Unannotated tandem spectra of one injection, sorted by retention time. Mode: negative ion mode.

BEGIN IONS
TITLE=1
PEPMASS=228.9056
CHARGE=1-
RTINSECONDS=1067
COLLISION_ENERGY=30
68.9945 266
87.0552 13
112.9845 999
113.0345 18
115.0501 19
196.9155 68
228.9056 43
END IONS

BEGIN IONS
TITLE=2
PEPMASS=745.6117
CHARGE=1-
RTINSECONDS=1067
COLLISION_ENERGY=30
53.0568 833
67.0237 967
116.0595 836
127.9002 886
254.0481 999
259.9478 798
275.3257 820
304.9380 792
373.9096 919
379.1712 956
640.7815 830
642.5734 914
699.6134 954
720.5571 859
END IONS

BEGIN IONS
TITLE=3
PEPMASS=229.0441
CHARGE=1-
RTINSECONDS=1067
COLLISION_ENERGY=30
68.9945 280
112.9845 999
113.0346 13
115.0502 17
196.9156 73
END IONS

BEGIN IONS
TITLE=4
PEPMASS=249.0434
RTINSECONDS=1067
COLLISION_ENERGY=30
112.9844 779
154.9729 999
249.0454 512
END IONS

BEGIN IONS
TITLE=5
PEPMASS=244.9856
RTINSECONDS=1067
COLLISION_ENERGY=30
112.9845 20
118.9231 98
180.9888 999
221.0937 19
221.1067 29
END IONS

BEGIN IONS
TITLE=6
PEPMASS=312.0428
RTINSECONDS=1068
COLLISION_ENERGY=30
68.9539 16
68.9945 140
76.1086 13
112.9845 999
156.1595 13
167.7899 13
223.1229 17
223.1365 42
END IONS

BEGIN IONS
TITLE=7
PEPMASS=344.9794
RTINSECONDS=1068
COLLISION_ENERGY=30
68.9944 56
112.9842 250
112.9883 65
135.8686 60
193.9077 59
199.2569 65
280.9832 999
302.0912 62
END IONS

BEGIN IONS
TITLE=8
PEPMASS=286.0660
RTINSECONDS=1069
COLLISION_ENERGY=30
63.0547 12
68.9945 215
78.9093 14
106.9853 62
112.9845 999
174.7975 13
183.9127 72
217.9795 41
END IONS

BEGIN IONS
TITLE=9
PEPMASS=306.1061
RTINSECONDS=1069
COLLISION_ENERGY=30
51.0814 32
61.9871 999
71.0169 33
106.0909 29
223.2268 107
231.9690 30
247.9795 57
284.2609 31
END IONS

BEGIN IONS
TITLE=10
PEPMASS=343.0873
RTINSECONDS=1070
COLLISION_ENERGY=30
54.9278 25
68.9945 244
87.9725 27
112.9845 999
116.0805 24
140.0225 23
222.2205 180
280.1626 34
END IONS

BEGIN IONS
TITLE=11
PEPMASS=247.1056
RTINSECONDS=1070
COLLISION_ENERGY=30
53.9092 59
59.0490 116
87.0551 223
103.0388 88
112.9844 140
113.0345 999
131.0336 84
132.9781 98
159.9028 76
201.0989 540
223.9610 595
END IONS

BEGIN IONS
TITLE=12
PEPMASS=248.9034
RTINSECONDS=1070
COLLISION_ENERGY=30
112.9844 713
154.9729 999
END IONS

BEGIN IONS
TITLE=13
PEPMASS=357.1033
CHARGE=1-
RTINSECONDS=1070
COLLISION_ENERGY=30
68.9945 227
112.9845 999
END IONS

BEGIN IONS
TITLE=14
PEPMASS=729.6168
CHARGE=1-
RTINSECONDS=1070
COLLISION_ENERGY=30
55.0248 632
65.9967 887
66.0180 999
167.0735 660
241.2076 764
300.9672 844
389.1405 745
556.9116 715
668.2711 980
END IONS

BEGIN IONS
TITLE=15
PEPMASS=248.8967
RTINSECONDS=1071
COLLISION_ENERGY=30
112.9845 900
154.9729 999
END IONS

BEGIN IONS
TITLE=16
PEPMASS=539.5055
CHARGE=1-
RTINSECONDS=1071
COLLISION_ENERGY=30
72.9920 250
75.0076 231
85.0281 160
91.0210 198
112.9844 272
195.8089 120
221.0213 312
221.0369 663
236.9758 144
273.9509 117
330.0223 145
376.7389 138
435.0306 134
539.5062 999
END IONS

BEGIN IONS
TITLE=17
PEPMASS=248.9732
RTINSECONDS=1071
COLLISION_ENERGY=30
112.9845 8
154.9730 10
248.9734 999
END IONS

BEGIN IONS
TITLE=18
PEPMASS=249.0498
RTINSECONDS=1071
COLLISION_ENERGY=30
112.9845 878
154.9729 999
249.0488 550
END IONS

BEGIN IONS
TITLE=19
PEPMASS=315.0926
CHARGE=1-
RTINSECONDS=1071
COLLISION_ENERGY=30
68.9945 225
112.9845 999
154.9732 16
201.0991 11
222.0060 25
222.0192 16
END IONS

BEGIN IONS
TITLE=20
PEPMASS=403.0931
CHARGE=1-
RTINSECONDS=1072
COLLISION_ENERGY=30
65.9379 30
68.9250 27
68.9365 30
100.9324 688
112.9845 66
115.9196 999
127.0370 33
158.9747 763
204.9530 30
221.2529 87
221.2664 124
257.8302 30
316.3039 39
344.8604 33
END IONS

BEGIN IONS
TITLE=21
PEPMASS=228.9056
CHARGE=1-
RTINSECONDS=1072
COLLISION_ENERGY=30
68.9945 273
87.0552 11
112.9845 999
113.0345 15
115.0501 15
196.9155 72
228.9056 44
END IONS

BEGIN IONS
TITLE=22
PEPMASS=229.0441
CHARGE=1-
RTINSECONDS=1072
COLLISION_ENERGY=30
68.9945 277
87.0552 12
112.9845 999
113.0344 17
115.0501 17
196.9155 70
END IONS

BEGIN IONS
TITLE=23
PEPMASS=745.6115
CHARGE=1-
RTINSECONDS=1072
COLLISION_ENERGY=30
63.9426 999
112.9842 869
154.9723 649
174.9299 742
178.8759 826
190.8652 740
266.7072 826
302.8102 728
456.8666 884
594.7625 765
705.8343 747
END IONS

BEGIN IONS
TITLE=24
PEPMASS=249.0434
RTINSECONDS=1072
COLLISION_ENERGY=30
112.9844 974
154.9730 999
END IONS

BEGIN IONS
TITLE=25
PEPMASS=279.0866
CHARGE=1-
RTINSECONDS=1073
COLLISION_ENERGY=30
87.0553 146
93.9323 129
115.0503 174
116.9902 107
128.0091 703
143.9339 122
215.1151 999
233.1317 118
243.1095 801
END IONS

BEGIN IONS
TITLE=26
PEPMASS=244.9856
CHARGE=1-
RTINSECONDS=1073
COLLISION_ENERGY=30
112.9843 16
118.9231 113
180.9888 999
221.0920 13
221.1055 44
END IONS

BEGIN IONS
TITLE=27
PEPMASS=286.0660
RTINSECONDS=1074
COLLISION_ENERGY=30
58.9512 14
61.8973 17
65.9659 14
68.9945 239
84.9746 14
106.9852 75
112.9845 999
183.9127 45
217.9795 48
233.8769 16
248.1551 15
END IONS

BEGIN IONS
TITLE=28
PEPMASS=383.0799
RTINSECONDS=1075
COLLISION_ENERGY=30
65.9988 44
68.9945 129
102.1231 44
112.9845 999
137.9703 37
167.1513 39
168.9779 43
189.1880 52
END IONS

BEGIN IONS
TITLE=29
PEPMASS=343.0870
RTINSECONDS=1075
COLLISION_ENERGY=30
68.9945 291
112.9844 999
116.9222 25
136.0300 26
209.2093 27
221.1348 188
287.1840 32
END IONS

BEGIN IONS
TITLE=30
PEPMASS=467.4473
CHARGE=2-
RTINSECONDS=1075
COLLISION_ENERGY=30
66.4554 60
66.8458 62
102.1269 83
112.9845 154
145.7111 58
153.3461 73
196.2110 61
218.8916 64
221.4592 324
221.4752 126
418.9780 63
430.7006 84
467.4469 999
725.5670 61
862.3298 73
END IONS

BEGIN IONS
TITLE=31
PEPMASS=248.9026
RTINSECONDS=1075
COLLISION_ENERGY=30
112.9845 739
154.9730 999
248.8988 450
END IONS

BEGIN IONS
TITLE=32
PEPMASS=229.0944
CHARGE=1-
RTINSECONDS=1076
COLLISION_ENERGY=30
68.9945 263
87.0552 10
112.9845 999
113.0345 13
115.0501 17
196.9155 64
END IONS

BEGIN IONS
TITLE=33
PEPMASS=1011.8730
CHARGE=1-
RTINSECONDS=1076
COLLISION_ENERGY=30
75.0560 694
117.0512 702
188.0391 704
231.2899 672
376.0470 699
385.3569 649
632.4023 853
731.9794 999
957.9438 789
END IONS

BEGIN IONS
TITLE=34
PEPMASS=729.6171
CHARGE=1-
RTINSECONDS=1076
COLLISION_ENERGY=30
51.0308 742
74.9302 769
159.1293 788
239.1224 960
255.2235 766
288.0732 885
314.6872 801
384.9192 901
389.2456 999
452.2540 853
621.8083 967
END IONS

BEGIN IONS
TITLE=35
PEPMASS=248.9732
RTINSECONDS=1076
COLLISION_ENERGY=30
112.9845 8
154.9730 11
248.9733 999
END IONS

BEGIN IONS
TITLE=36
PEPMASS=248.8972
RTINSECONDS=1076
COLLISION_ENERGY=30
112.9844 671
154.9729 999
248.8989 457
END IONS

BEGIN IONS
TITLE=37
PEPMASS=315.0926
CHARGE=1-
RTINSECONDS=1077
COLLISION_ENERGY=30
68.9945 218
84.9893 10
112.9845 999
154.9731 12
201.0993 12
222.0122 41
END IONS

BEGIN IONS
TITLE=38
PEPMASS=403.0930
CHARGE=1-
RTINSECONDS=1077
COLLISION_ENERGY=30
60.0205 25
76.9108 26
100.9324 600
112.9844 37
115.9196 999
154.9320 37
158.9748 629
212.2025 31
END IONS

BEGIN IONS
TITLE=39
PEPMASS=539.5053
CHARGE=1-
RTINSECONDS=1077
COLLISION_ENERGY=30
72.9919 318
75.0075 260
79.0085 156
82.9435 137
91.0210 328
138.9781 145
221.0277 789
221.0432 397
221.0549 186
343.2196 141
390.6870 147
539.5056 999
END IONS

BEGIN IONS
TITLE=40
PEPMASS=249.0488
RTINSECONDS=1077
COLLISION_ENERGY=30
112.9844 712
154.9729 999
249.0455 458
END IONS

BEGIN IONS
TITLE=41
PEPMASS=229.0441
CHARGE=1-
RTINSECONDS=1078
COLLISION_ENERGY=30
68.9945 280
87.0552 15
112.9845 999
113.0345 16
115.0501 17
196.9155 71
END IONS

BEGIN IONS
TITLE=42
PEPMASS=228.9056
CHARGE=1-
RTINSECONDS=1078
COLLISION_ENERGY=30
68.9945 265
87.0552 11
112.9845 999
113.0345 19
115.0502 16
196.9155 66
228.9055 45
END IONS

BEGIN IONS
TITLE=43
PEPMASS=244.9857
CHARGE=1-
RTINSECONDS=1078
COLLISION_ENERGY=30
112.9845 24
118.9231 97
180.9888 999
END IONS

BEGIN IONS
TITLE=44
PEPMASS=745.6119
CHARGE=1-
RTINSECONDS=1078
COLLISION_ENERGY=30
65.9746 124
74.9563 135
221.0994 999
468.3573 170
610.8717 140
END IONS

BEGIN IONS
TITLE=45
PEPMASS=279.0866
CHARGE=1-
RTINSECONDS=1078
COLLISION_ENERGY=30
60.0244 119
128.0092 848
162.9815 114
215.1149 999
223.0836 121
243.1102 691
END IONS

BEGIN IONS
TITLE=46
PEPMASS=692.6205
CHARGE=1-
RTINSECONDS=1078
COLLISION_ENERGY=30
58.9300 856
60.0445 768
225.1258 861
228.1847 729
279.6921 889
411.7554 916
492.5717 999
521.1923 872
573.0780 883
END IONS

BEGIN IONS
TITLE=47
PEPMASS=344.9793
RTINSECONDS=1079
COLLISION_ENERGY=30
68.9943 94
69.9353 63
93.0463 50
112.9844 189
130.8632 64
130.9915 76
193.8214 65
220.8487 400
220.8620 150
258.8847 59
268.7550 66
280.9830 999
286.1861 77
END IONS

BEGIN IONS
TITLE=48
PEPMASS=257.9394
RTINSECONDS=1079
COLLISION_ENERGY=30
58.8906 9
112.9845 23
113.0341 13
114.8716 9
128.0091 37
142.1058 9
187.1190 12
199.8523 9
224.1303 29
238.9327 9
257.9392 999
END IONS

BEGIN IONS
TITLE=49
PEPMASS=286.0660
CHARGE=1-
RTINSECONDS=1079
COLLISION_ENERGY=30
59.0682 13
68.9944 251
106.9850 77
112.9845 999
114.0868 17
183.9126 79
202.0589 17
207.2079 13
217.9791 67
227.2028 16
274.2049 16
END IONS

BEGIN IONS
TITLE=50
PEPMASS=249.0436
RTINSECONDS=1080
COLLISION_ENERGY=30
112.9844 848
154.9729 999
END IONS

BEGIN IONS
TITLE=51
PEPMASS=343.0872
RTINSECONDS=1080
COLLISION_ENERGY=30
68.9944 264
78.8769 27
112.9845 999
136.8334 26
166.0637 30
213.8744 33
230.2380 27
END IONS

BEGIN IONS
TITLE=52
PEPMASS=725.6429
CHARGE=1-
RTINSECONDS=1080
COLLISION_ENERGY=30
56.9169 945
94.8938 870
124.9360 945
256.7315 949
296.2208 999
337.3628 861
347.4021 946
412.6926 993
END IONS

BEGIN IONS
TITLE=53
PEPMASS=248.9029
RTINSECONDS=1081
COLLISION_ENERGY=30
112.9844 820
154.9729 999
END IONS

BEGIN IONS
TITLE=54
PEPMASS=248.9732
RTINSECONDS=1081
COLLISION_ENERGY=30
112.9846 8
154.9730 11
248.9734 999
END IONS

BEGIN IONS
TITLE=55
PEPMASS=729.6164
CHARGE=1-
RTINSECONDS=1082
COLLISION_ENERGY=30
61.0831 880
68.9718 900
82.0669 994
84.9556 809
146.9369 924
153.8597 999
272.1539 882
354.8418 917
381.7310 920
517.6013 910
END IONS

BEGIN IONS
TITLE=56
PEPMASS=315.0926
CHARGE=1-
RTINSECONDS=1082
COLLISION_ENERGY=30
68.9945 230
112.9845 999
154.9729 15
201.0991 14
224.0714 25
END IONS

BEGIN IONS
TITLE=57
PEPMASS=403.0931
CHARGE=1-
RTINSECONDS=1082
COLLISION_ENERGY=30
54.9704 26
59.0019 29
65.9331 29
89.1230 29
100.9325 615
112.9846 78
115.1494 27
115.9197 999
116.1010 31
148.9577 28
158.9747 559
165.0390 25
174.1981 31
231.1386 24
330.8571 29
END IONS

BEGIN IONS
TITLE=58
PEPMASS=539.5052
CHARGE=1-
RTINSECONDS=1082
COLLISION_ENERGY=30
72.9919 185
75.0076 302
84.9475 151
91.0209 207
106.1275 171
112.9846 233
114.9378 149
201.1967 140
202.8046 149
222.2153 395
222.2286 474
286.7400 153
299.1917 150
308.0884 163
413.2542 175
539.5040 999
END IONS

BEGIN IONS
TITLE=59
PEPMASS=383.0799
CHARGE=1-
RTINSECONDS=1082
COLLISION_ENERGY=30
51.9258 42
68.9945 137
71.8885 42
102.1278 46
103.1353 43
112.9845 999
145.1359 44
175.9691 45
226.0526 52
END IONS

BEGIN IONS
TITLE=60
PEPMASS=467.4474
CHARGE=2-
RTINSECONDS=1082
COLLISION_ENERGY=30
66.3827 98
67.1237 107
83.9133 110
85.0852 98
106.3986 96
112.9845 148
118.1041 98
129.7900 102
138.8223 99
147.2886 104
168.8173 102
195.9531 101
221.4498 120
221.4634 539
301.5286 160
412.1781 142
424.3804 101
429.2606 99
447.7249 104
467.4477 999
623.1619 109
800.7094 111
END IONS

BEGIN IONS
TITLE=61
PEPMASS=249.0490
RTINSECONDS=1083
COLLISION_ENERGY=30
112.9845 759
154.9729 999
END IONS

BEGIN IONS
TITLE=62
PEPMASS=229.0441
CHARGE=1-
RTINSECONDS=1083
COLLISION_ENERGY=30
68.9945 267
112.9845 999
113.0345 15
115.0502 15
196.9154 54
END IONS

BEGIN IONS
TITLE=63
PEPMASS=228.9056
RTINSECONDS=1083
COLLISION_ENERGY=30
68.9945 264
87.0552 12
112.9845 999
113.0345 17
115.0502 18
182.9880 10
196.9155 59
228.9056 38
END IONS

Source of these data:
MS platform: Thermo Q Exactive HF-X Orbitrap
Method: reversed phase C30, polarity switching
Run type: pooled QC
Sample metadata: material: Blood (plasma); sec fraction: QC Pool; chromatography: Reversed phase; Thermo Accucore C30 (150 x 2.1 mm, 2.6 µm); sample source: Plasma VLDL Fraction
Data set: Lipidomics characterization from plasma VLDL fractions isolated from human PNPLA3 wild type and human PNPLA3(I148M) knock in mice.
